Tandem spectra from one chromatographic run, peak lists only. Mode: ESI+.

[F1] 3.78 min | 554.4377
59.064:16 129.054:11 147.066:10 239.236:6 385.294:86 403.305:100 519.359:13 537.379:94

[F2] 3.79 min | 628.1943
207.031:6 223.063:25 266.999:19 281.051:19 297.082:7 341.017:17 355.070:88 371.101:100 429.089:17 445.120:29 593.161:9 611.167:6 628.194:66

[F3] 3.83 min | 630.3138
207.032:5 223.063:25 224.063:8 225.061:12 266.999:12 268.001:6 268.996:13 281.052:12 282.051:6 283.048:13 297.082:5 299.082:5 341.018:9 342.018:6 343.016:15 355.070:45 356.069:26 357.068:82 371.100:56 372.103:31 373.099:100 429.088:6 431.089:16 445.119:9 446.121:7 447.119:33 595.157:15 613.166:12

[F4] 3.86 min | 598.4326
405.373:100 429.366:7 447.380:9 499.389:4 527.478:8 545.386:29 545.490:31 563.486:9 563.503:24 581.389:5 581.420:8 581.497:7 581.515:25 598.426:93

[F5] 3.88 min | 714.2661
100.113:18 101.115:3 163.112:1 219.175:4 220.181:1 528.262:4 529.263:1 529.279:2 541.003:1 577.074:2 615.179:3 625.412:2 652.170:1 652.206:1 654.109:5 654.137:4 697.195:1 697.361:1 714.267:100

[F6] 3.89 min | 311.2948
57.078:6 59.062:4 83.087:5 84.082:8 100.114:7 127.084:12 210.082:3 210.119:5 210.161:6 212.139:5 219.207:3 221.111:9 224.142:7 224.179:11 226.166:4 237.107:4 239.235:28 252.123:5 269.163:8 276.188:5 277.184:3 293.179:5 293.200:4 293.221:3 294.179:21 294.197:5 294.204:5 311.297:100

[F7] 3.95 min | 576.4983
279.231:59 447.342:5 523.450:5 541.460:12 559.470:100 576.494:98

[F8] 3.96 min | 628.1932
100.111:7 207.031:9 223.062:19 266.997:20 281.050:19 297.081:10 341.013:15 355.069:75 371.100:100 429.087:24 445.116:31 529.281:7 611.293:16 611.427:9 628.189:87

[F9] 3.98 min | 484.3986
59.063:2 83.090:1 88.113:5 100.111:6 145.099:4 323.227:10 324.228:1 383.246:3 421.362:1 424.092:3 424.286:2 424.305:3 431.426:5 449.328:3 449.439:1 467.443:17 484.397:100

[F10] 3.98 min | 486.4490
59.067:5 88.114:31 100.114:72 399.250:15 451.374:5 451.395:13 486.451:100

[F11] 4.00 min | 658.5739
100.113:32 133.089:5 595.422:3 597.408:3 598.395:7 598.416:38 658.568:100

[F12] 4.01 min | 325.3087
57.073:15 71.087:5 84.084:31 86.100:13 88.073:5 88.077:12 88.114:100 98.976:6 100.112:20 121.099:6 127.088:21 139.003:13 180.173:55 181.054:12 182.138:15 196.140:16 198.123:12 208.167:87 220.967:17 223.101:21 223.115:21 224.100:21 227.200:13 238.156:26 266.116:9 266.183:9 280.095:29 308.258:50

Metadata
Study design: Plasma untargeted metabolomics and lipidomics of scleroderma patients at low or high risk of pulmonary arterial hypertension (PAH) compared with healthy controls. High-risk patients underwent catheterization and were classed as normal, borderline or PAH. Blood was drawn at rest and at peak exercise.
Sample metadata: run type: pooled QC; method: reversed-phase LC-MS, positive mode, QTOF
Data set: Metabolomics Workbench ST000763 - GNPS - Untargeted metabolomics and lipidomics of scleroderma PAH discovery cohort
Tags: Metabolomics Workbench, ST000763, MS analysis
